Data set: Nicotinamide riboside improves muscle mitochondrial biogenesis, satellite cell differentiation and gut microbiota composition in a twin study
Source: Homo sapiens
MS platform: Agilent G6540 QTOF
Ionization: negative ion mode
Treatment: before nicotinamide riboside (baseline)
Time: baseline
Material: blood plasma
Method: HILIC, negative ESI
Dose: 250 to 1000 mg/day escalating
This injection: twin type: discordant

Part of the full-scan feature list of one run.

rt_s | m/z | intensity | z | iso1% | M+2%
62 | 601.002 | 1.5e3 | - | - | -
62 | 615.002 | 1.5e3 | - | - | -
62 | 254.991 | 1.5e3 | - | - | -
62 | 414.996 | 1.5e3 | - | - | -
62 | 531.000 | 1.5e3 | - | - | -
62 | 647.001 | 1.5e3 | - | - | -
62 | 342.992 | 1.5e3 | - | - | -
62 | 634.999 | 1.5e3 | - | - | -
62 | 112.986 | 6.4e4 | 1 | 3 | -
62 | 68.996 | 1.1e4 | - | - | -
62 | 162.983 | 4.3e3 | - | - | -
62 | 144.992 | 3.8e3 | - | - | -
62 | 259.001 | 3.5e3 | - | - | -
62 | 376.991 | 2.5e3 | - | - | -
62 | 302.993 | 2.4e3 | - | - | -
62 | 386.995 | 2.2e3 | - | - | -
62 | 352.990 | 2.2e3 | - | - | -
62 | 464.996 | 2.2e3 | - | - | -
62 | 268.987 | 2.2e3 | - | - | -
62 | 334.994 | 2.1e3 | - | - | -
62 | 408.993 | 2.1e3 | - | - | -
62 | 517.003 | 2.1e3 | - | - | -
62 | 130.993 | 2.1e3 | - | - | -
62 | 388.994 | 2.0e3 | - | - | -
62 | 373.003 | 2.0e3 | - | - | -
62 | 416.999 | 1.8e3 | - | - | -
62 | 432.993 | 1.8e3 | - | - | -
62 | 578.999 | 1.8e3 | - | - | -
62 | 483.000 | 1.8e3 | - | - | -
62 | 306.995 | 1.8e3 | - | - | -
62 | 396.994 | 1.7e3 | - | - | -
62 | 500.997 | 1.7e3 | - | - | -
62 | 542.999 | 1.7e3 | - | - | -
62 | 514.999 | 1.7e3 | - | - | -
62 | 430.997 | 1.7e3 | - | - | -
62 | 280.991 | 1.7e3 | - | - | -
62 | 458.992 | 1.7e3 | - | - | -
62 | 418.995 | 1.6e3 | - | - | -
62 | 619.002 | 1.6e3 | - | - | -
62 | 354.993 | 1.6e3 | - | - | -
62 | 274.996 | 1.6e3 | - | - | -
62 | 300.993 | 1.6e3 | - | - | -
62 | 526.998 | 1.6e3 | - | - | -
62 | 522.997 | 1.6e3 | - | - | -
62 | 332.998 | 1.5e3 | - | - | -
62 | 600.997 | 1.5e3 | - | - | -
62 | 532.997 | 1.5e3 | - | - | -
62 | 508.996 | 1.5e3 | - | - | -
62 | 510.997 | 1.5e3 | - | - | -
62 | 460.994 | 1.5e3 | - | - | -
62 | 304.995 | 1.5e3 | - | - | -
62 | 554.999 | 1.5e3 | - | - | -
62 | 599.000 | 1.5e3 | - | - | -
62 | 428.993 | 1.5e3 | - | - | -
63 | 448.307 | 8.1e3 | 1 | 27 | -
63 | 466.997 | 2.1e3 | - | - | -
63 | 368.994 | 2.0e3 | - | - | -
63 | 230.989 | 1.9e3 | - | - | -
63 | 456.998 | 1.7e3 | - | - | -
63 | 242.990 | 1.7e3 | - | - | -
63 | 537.000 | 1.6e3 | - | - | -
63 | 470.996 | 1.6e3 | - | - | -
63 | 192.991 | 1.6e3 | - | - | -
63 | 382.998 | 1.6e3 | - | - | -
63 | 420.995 | 1.5e3 | - | - | -
63 | 633.005 | 1.5e3 | - | - | -
63 | 338.994 | 1.5e3 | - | - | -
63 | 518.992 | 1.5e3 | - | - | -
65 | 354.999 | 1.7e3 | - | - | -
65 | 406.993 | 1.5e3 | - | - | -
66 | 115.040 | 6.3e3 | - | - | -
68 | 588.330 | 2.3e3 | - | - | -
69 | 568.362 | 5.9e3 | 1 | 28 | -
69 | 226.994 | 1.5e3 | - | - | -
70 | 566.346 | 8.6e3 | 1 | 28 | -
70 | 634.333 | 2.0e3 | 1 | 37 | -
72 | 632.317 | 2.1e3 | 1 | 42 | -
72 | 554.301 | 1.5e3 | - | - | -
72 | 564.331 | 1.3e4 | 1 | 38 | -
73 | 1059.656 | 1.7e3 | - | - | -
73 | 540.330 | 2.0e4 | 1 | 30 | 6
73 | 608.317 | 3.2e3 | 1 | 35 | -
73 | 530.302 | 1.6e3 | - | - | -
73 | 1035.658 | 1.5e3 | - | - | -
75 | 612.330 | 2.8e3 | - | - | -
76 | 588.331 | 1.1e4 | 1 | 34 | -
76 | 194.989 | 1.9e3 | - | - | -
76 | 636.349 | 1.8e3 | - | - | -
76 | 568.362 | 2.0e4 | 1 | 31 | 8
76 | 590.345 | 4.2e3 | 1 | 33 | -
77 | 1089.708 | 3.1e3 | 1 | 57 | -
78 | 566.346 | 3.2e4 | 1 | 28 | -
78 | 1087.692 | 3.1e3 | 1 | 73 | -
78 | 634.334 | 2.3e3 | 1 | 41 | -
78 | 506.327 | 1.6e3 | - | - | -
78 | 396.993 | 1.5e3 | - | - | -
79 | 1085.675 | 3.6e3 | 1 | 50 | -
79 | 554.344 | 1.6e3 | 1 | 28 | -
79 | 564.331 | 4.5e4 | 1 | 29 | -
79 | 1083.661 | 4.4e3 | 1 | 53 | -
79 | 632.319 | 2.1e3 | - | - | -
79 | 504.308 | 1.7e3 | - | - | -
80 | 308.998 | 1.9e3 | - | - | -
80 | 468.996 | 1.5e3 | - | - | -
81 | 1059.662 | 6.4e3 | 1 | 63 | 30
81 | 540.331 | 7.1e4 | 1 | 27 | 6
81 | 1554.992 | 2.0e3 | - | - | -
81 | 376.990 | 1.9e3 | - | - | -
81 | 456.994 | 1.7e3 | - | - | -
82 | 1035.660 | 9.8e3 | 1 | 52 | 18
82 | 480.309 | 2.9e3 | - | - | -
82 | 1530.994 | 2.5e3 | 1 | 73 | -
84 | 538.314 | 3.2e3 | 1 | 29 | -
84 | 608.318 | 3.2e3 | 1 | 29 | -
84 | 530.301 | 2.0e3 | 1 | 32 | 48
85 | 584.357 | 5.1e3 | 1 | 27 | -
86 | 967.004 | 2.1e3 | - | - | -
86 | 226.995 | 1.5e3 | - | - | -
87 | 294.985 | 1.9e3 | - | - | -
87 | 294.988 | 1.6e3 | - | - | -
87 | 314.992 | 1.5e3 | - | - | -
87 | 89.024 | 1.5e3 | - | - | -
88 | 318.988 | 1.8e3 | - | - | -
88 | 512.299 | 1.7e3 | - | - | -
89 | 162.983 | 2.0e3 | - | - | -
90 | 574.250 | 2.2e3 | 1 | 27 | 103
95 | 357.055 | 4.7e3 | - | - | -
95 | 243.062 | 2.4e3 | - | - | -
95 | 333.095 | 2.1e3 | - | - | -
95 | 89.025 | 1.7e3 | - | - | -
95 | 289.067 | 1.6e3 | - | - | -
99 | 350.992 | 1.5e3 | - | - | -
104 | 476.278 | 1.6e3 | - | - | -
109 | 524.277 | 3.0e3 | 1 | 37 | -
111 | 500.278 | 5.5e3 | 1 | 31 | -
111 | 185.032 | 2.3e3 | - | - | -
112 | 228.038 | 2.6e3 | - | - | -
113 | 480.309 | 1.7e3 | - | - | -
114 | 523.001 | 1.6e3 | - | - | -
115 | 478.294 | 7.3e3 | 1 | 26 | -
115 | 400.995 | 1.6e3 | - | - | -
116 | 268.987 | 1.7e3 | - | - | -
116 | 402.993 | 1.5e3 | - | - | -
117 | 244.988 | 2.1e3 | - | - | -
118 | 314.989 | 1.6e3 | - | - | -
119 | 476.278 | 1.0e4 | 1 | 26 | -
119 | 263.104 | 1.6e3 | - | - | -
120 | 157.037 | 1.6e3 | - | - | -
121 | 452.278 | 2.6e3 | 1 | 26 | -
122 | 181.037 | 1.5e3 | - | - | -
126 | 386.994 | 1.6e3 | - | - | -
127 | 182.032 | 2.9e3 | - | - | -
133 | 326.990 | 2.0e3 | - | - | -
139 | 350.991 | 1.7e3 | - | - | -
142 | 264.992 | 2.2e3 | - | - | -
142 | 186.104 | 1.5e3 | - | - | -
150 | 244.987 | 1.6e3 | - | - | -
150 | 390.998 | 1.5e3 | - | - | -
150 | 209.067 | 1.4e4 | 1 | 8 | -
150 | 199.038 | 5.1e3 | - | - | -
150 | 228.038 | 2.3e3 | - | - | -
150 | 201.035 | 1.9e3 | - | - | -
150 | 294.986 | 1.5e3 | - | - | -
151 | 386.991 | 1.6e3 | - | - | -
151 | 244.991 | 1.5e3 | - | - | -
152 | 314.992 | 1.5e3 | - | - | -
152 | 436.994 | 1.6e3 | - | - | -
156 | 338.995 | 1.5e3 | - | - | -
156 | 396.992 | 1.5e3 | - | - | -
163 | 490.995 | 1.6e3 | - | - | -
168 | 268.987 | 1.7e3 | - | - | -
174 | 244.987 | 1.5e3 | - | - | -
179 | 472.996 | 1.5e3 | - | - | -
180 | 376.990 | 1.5e3 | - | - | -
188 | 300.992 | 1.7e3 | - | - | -
189 | 196.947 | 1.5e3 | - | - | -
190 | 380.844 | 3.9e3 | - | - | -
190 | 548.766 | 3.1e3 | - | - | -
190 | 716.687 | 3.0e3 | - | - | -
190 | 800.650 | 2.8e3 | 1 | 28 | 68
190 | 632.727 | 2.6e3 | - | - | -
190 | 886.610 | 2.1e3 | 1 | 38 | 34
190 | 968.571 | 1.8e3 | 1 | 63 | 91
190 | 550.766 | 1.7e3 | - | - | -
190 | 718.688 | 1.5e3 | - | - | -
191 | 1138.497 | 1.9e3 | - | - | -
191 | 884.611 | 2.8e3 | - | - | -
191 | 1052.532 | 1.7e3 | 1 | 57 | 97
192 | 464.806 | 2.1e3 | - | - | -
193 | 296.883 | 5.9e3 | - | - | -
193 | 212.921 | 2.3e3 | - | - | -
193 | 382.843 | 1.5e3 | - | - | -
193 | 128.960 | 3.4e4 | 1 | 3 | 9
195 | 118.931 | 1.8e3 | - | - | -
196 | 108.902 | 6.7e3 | - | - | -
196 | 1006.079 | 1.6e3 | - | - | -
196 | 1002.082 | 1.6e3 | - | - | -
196 | 1004.080 | 1.5e3 | - | - | -
197 | 110.899 | 5.8e3 | - | - | -
203 | 955.973 | 2.0e3 | - | - | -
203 | 302.991 | 1.9e3 | - | - | -
203 | 332.697 | 1.6e3 | - | - | -
203 | 334.694 | 1.6e3 | - | - | -
204 | 94.925 | 2.7e3 | - | - | -
204 | 334.994 | 1.8e3 | - | - | -
204 | 458.992 | 1.6e3 | - | - | -
205 | 134.865 | 1.7e3 | - | - | -
205 | 336.992 | 1.5e3 | - | - | -
205 | 309.000 | 1.5e3 | - | - | -
206 | 92.928 | 2.8e3 | - | - | -
206 | 522.998 | 1.5e3 | - | - | -
207 | 416.999 | 1.8e3 | - | - | -
207 | 426.995 | 1.5e3 | - | - | -
207 | 376.990 | 1.8e3 | - | - | -
207 | 132.868 | 1.7e3 | - | - | -
208 | 350.993 | 1.9e3 | - | - | -
208 | 384.996 | 1.9e3 | - | - | -
208 | 294.986 | 1.5e3 | - | - | -
209 | 472.998 | 1.5e3 | - | - | -
210 | 669.003 | 1.5e3 | - | - | -
212 | 438.996 | 1.5e3 | - | - | -
212 | 440.996 | 1.5e3 | - | - | -
213 | 264.993 | 2.0e3 | - | - | -
213 | 344.984 | 1.5e3 | - | - | -
216 | 466.997 | 1.6e3 | - | - | -
217 | 344.987 | 1.5e3 | - | - | -
218 | 368.991 | 1.5e3 | - | - | -
218 | 420.994 | 1.7e3 | - | - | -
218 | 390.998 | 1.6e3 | - | - | -
219 | 454.999 | 1.6e3 | - | - | -
219 | 422.999 | 1.5e3 | - | - | -
219 | 318.987 | 1.5e3 | - | - | -
220 | 276.993 | 1.8e3 | - | - | -
221 | 268.987 | 2.0e3 | - | - | -
224 | 243.062 | 4.2e3 | - | - | -
224 | 396.997 | 1.6e3 | - | - | -
224 | 308.997 | 1.8e3 | - | - | -
225 | 356.995 | 1.7e3 | - | - | -
225 | 344.984 | 1.5e3 | - | - | -
225 | 302.990 | 1.5e3 | - | - | -
227 | 326.991 | 1.9e3 | - | - | -
227 | 422.997 | 1.5e3 | - | - | -
228 | 432.996 | 1.5e3 | - | - | -
232 | 408.994 | 1.8e3 | - | - | -
232 | 162.983 | 1.7e3 | - | - | -
232 | 294.986 | 1.5e3 | - | - | -
233 | 374.992 | 1.8e3 | - | - | -
233 | 358.995 | 1.9e3 | - | - | -
237 | 324.996 | 1.5e3 | - | - | -
238 | 394.986 | 1.6e3 | - | - | -
240 | 68.996 | 4.2e3 | - | - | -
241 | 244.988 | 2.1e3 | - | - | -
241 | 438.995 | 1.5e3 | - | - | -
242 | 324.992 | 1.6e3 | - | - | -
242 | 368.991 | 1.5e3 | - | - | -
243 | 91.004 | 9.3e3 | - | - | -
244 | 314.990 | 1.7e3 | - | - | -
248 | 440.998 | 1.6e3 | - | - | -
249 | 144.992 | 1.7e3 | - | - | -
251 | 294.988 | 1.6e3 | - | - | -
251 | 406.995 | 1.5e3 | - | - | -
251 | 394.989 | 1.5e3 | - | - | -
252 | 967.004 | 2.0e3 | 1 | 26 | -
252 | 346.996 | 1.5e3 | - | - | -
253 | 203.083 | 2.2e3 | - | - | -
254 | 244.987 | 2.2e3 | - | - | -
261 | 194.989 | 2.0e3 | - | - | -
265 | 358.995 | 1.8e3 | - | - | -
265 | 326.991 | 1.7e3 | - | - | -
266 | 966.001 | 6.0e3 | - | - | -
266 | 308.998 | 1.6e3 | - | - | -
267 | 344.985 | 1.5e3 | - | - | -
268 | 128.035 | 3.8e3 | - | - | -
268 | 390.996 | 1.6e3 | - | - | -
269 | 294.985 | 1.9e3 | - | - | -
270 | 374.990 | 1.5e3 | - | - | -
276 | 248.961 | 1.5e4 | - | - | -
276 | 316.948 | 1.1e4 | 1 | 7 | -
276 | 452.923 | 7.5e3 | 1 | 10 | -
277 | 112.986 | 5.9e4 | 1 | 2 | 2
277 | 180.973 | 8.0e3 | - | - | -
277 | 384.935 | 7.6e3 | 1 | 12 | -
277 | 520.910 | 5.7e3 | - | - | -
280 | 1200.781 | 1.8e3 | - | - | -
281 | 928.832 | 1.8e3 | - | - | -
281 | 1132.797 | 1.7e3 | 1 | 28 | -
281 | 996.820 | 1.9e3 | - | - | -
281 | 1064.808 | 1.8e3 | - | - | -
282 | 588.897 | 5.2e3 | 1 | 16 | 9
282 | 656.885 | 3.9e3 | - | - | -
282 | 860.847 | 2.7e3 | - | - | -
282 | 792.859 | 2.6e3 | - | - | -
283 | 724.872 | 2.8e3 | - | - | -
296 | 167.021 | 1.4e4 | 1 | 8 | -
296 | 335.050 | 1.4e4 | 1 | 15 | -
296 | 357.030 | 4.8e3 | - | - | -
296 | 281.013 | 2.4e3 | - | - | -
296 | 235.008 | 1.8e3 | - | - | -
296 | 400.996 | 1.7e3 | - | - | -
297 | 302.995 | 1.8e3 | - | - | -
301 | 248.961 | 6.3e3 | - | - | -
301 | 522.999 | 1.5e3 | - | - | -
302 | 408.993 | 1.6e3 | - | - | -
304 | 432.995 | 1.5e3 | - | - | -
312 | 268.987 | 1.5e3 | - | - | -
312 | 336.993 | 1.8e3 | - | - | -
313 | 264.992 | 1.5e3 | - | - | -
314 | 358.995 | 1.7e3 | - | - | -
315 | 248.054 | 1.6e3 | - | - | -
315 | 350.993 | 1.5e3 | - | - | -
315 | 367.106 | 8.7e3 | 1 | 18 | -
315 | 366.109 | 2.2e3 | - | - | -
315 | 360.129 | 2.1e3 | - | - | -
315 | 326.991 | 2.1e3 | - | - | -
315 | 316.040 | 1.6e3 | - | - | -
316 | 244.987 | 2.4e3 | - | - | -
316 | 230.988 | 1.6e3 | - | - | -
316 | 321.000 | 1.5e3 | - | - | -
317 | 105.019 | 1.5e3 | - | - | -
317 | 162.983 | 2.8e3 | - | - | -
317 | 308.998 | 2.0e3 | - | - | -
318 | 344.983 | 1.7e3 | - | - | -
318 | 318.988 | 1.6e3 | - | - | -
318 | 394.984 | 1.6e3 | - | - | -
318 | 113.024 | 2.6e3 | - | - | -
318 | 113.989 | 1.9e3 | - | - | -
318 | 372.998 | 1.6e3 | - | - | -
319 | 217.030 | 8.8e3 | - | - | -
319 | 89.025 | 7.6e3 | - | - | -
319 | 294.053 | 4.3e3 | - | - | -
319 | 264.073 | 3.4e3 | - | - | -
320 | 225.062 | 2.2e4 | - | - | -
320 | 325.055 | 2.0e3 | - | - | -
320 | 368.994 | 1.5e3 | - | - | -
320 | 112.986 | 6.2e4 | - | - | -
320 | 179.056 | 4.4e4 | - | - | -
320 | 144.992 | 3.7e3 | - | - | -
320 | 294.985 | 1.9e3 | - | - | -
320 | 101.024 | 1.5e3 | - | - | -
321 | 293.049 | 4.0e4 | - | - | -
321 | 215.033 | 2.5e4 | 1 | 8 | -
321 | 59.014 | 1.9e3 | - | - | -
321 | 275.059 | 1.8e3 | - | - | -
321 | 61.988 | 1.5e3 | - | - | -
322 | 276.993 | 2.2e3 | - | - | -
322 | 84.009 | 2.1e3 | - | - | -
322 | 131.035 | 1.5e3 | - | - | -
322 | 71.014 | 1.5e3 | - | - | -
322 | 119.035 | 6.0e3 | - | - | -
322 | 161.046 | 5.4e3 | - | - | -
323 | 226.996 | 1.7e3 | - | - | -
323 | 306.999 | 1.5e3 | - | - | -
324 | 259.000 | 1.6e3 | - | - | -
324 | 344.985 | 1.5e3 | - | - | -
325 | 113.024 | 2.2e3 | - | - | -
325 | 226.065 | 2.0e3 | - | - | -
325 | 294.987 | 1.6e3 | - | - | -
326 | 180.060 | 3.6e3 | - | - | -
326 | 194.989 | 2.4e3 | - | - | -
326 | 143.035 | 2.1e3 | - | - | -
326 | 325.057 | 1.7e3 | - | - | -
327 | 244.988 | 2.3e3 | - | - | -
331 | 124.008 | 3.6e3 | - | - | -
332 | 268.986 | 1.5e3 | - | - | -
338 | 316.948 | 2.0e3 | - | - | -
338 | 452.922 | 1.5e3 | - | - | -
338 | 520.910 | 1.5e3 | - | - | -
339 | 180.973 | 2.1e3 | - | - | -
340 | 294.986 | 1.6e3 | - | - | -
348 | 344.985 | 1.6e3 | - | - | -
356 | 118.051 | 3.5e3 | - | - | -
364 | 170.991 | 2.2e3 | - | - | -
366 | 374.991 | 1.7e3 | - | - | -
366 | 244.988 | 1.6e3 | - | - | -
376 | 145.062 | 3.2e4 | 1 | 6 | -
376 | 313.113 | 4.7e3 | - | - | -
376 | 381.100 | 1.7e3 | - | - | -
376 | 356.994 | 1.5e3 | - | - | -
377 | 213.050 | 2.3e3 | - | - | -
379 | 231.932 | 3.9e3 | 1 | 19 | -
379 | 104.035 | 1.6e3 | - | - | -
382 | 138.985 | 4.1e3 | - | - | -
383 | 366.987 | 2.2e3 | - | - | -
383 | 187.942 | 1.9e3 | - | - | -
383 | 291.084 | 1.5e3 | - | - | -
384 | 343.995 | 3.6e4 | 1 | 16 | -
384 | 691.011 | 7.4e3 | 1 | 36 | -
384 | 1035.013 | 1.6e3 | - | - | -
384 | 1383.029 | 1.5e3 | 1 | 62 | -
384 | 690.005 | 4.0e3 | - | - | -
385 | 1037.021 | 3.7e3 | 1 | 61 | 23
385 | 342.000 | 3.0e3 | - | - | -
385 | 1059.003 | 2.2e3 | 1 | 39 | -
385 | 1033.992 | 1.5e3 | - | - | -
386 | 1036.014 | 2.3e3 | - | - | -
386 | 689.005 | 2.2e3 | - | - | -
388 | 711.990 | 1.7e3 | - | - | -
389 | 712.995 | 2.9e3 | - | - | -
391 | 174.089 | 1.7e3 | - | - | -
393 | 308.997 | 1.8e3 | - | - | -
